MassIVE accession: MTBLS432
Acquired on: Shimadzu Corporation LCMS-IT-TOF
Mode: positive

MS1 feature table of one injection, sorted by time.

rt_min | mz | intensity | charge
24.20 | 526.422 | 1.1e5 | -
24.20 | 301.138 | 3.1e4 | -
24.20 | 488.363 | 2.7e4 | -
24.20 | 408.361 | 2.4e4 | -
24.24 | 355.278 | 1.3e5 | -
24.24 | 158.968 | 5.3e4 | -
24.24 | 414.270 | 4.0e4 | -
24.27 | 399.305 | 1.0e5 | -
24.29 | 556.444 | 3.2e4 | -
24.29 | 424.355 | 2.7e4 | -
24.30 | 338.343 | 7.3e4 | -
24.30 | 614.488 | 5.4e4 | -
24.30 | 817.595 | 3.4e4 | -
24.32 | 794.582 | 2.5e4 | -
24.34 | 487.363 | 1.2e5 | -
24.34 | 413.320 | 4.0e4 | -
24.34 | 311.935 | 3.8e4 | -
24.35 | 651.869 | 3.0e4 | -
24.37 | 498.897 | 7.9e4 | -
24.37 | 496.420 | 5.1e4 | -
24.37 | 570.466 | 4.8e4 | -
24.37 | 444.342 | 2.7e4 | -
24.39 | 571.475 | 3.0e4 | -
24.40 | 526.433 | 1.1e5 | -
24.40 | 447.906 | 3.2e4 | -
24.44 | 526.422 | 1.2e5 | -
24.44 | 457.352 | 7.1e4 | -
24.47 | 369.296 | 7.0e4 | -
24.47 | 468.386 | 5.4e4 | -
24.47 | 272.195 | 4.0e4 | -
24.50 | 355.280 | 7.4e4 | -
24.50 | 512.415 | 6.9e4 | -
24.52 | 429.313 | 5.0e4 | -
24.54 | 438.379 | 3.7e4 | -
24.55 | 443.328 | 1.2e5 | -
24.55 | 399.302 | 1.0e5 | -
24.57 | 338.337 | 1.9e5 | -
24.57 | 487.358 | 9.5e4 | -
24.57 | 501.367 | 2.7e4 | -
24.60 | 294.938 | 3.0e5 | -
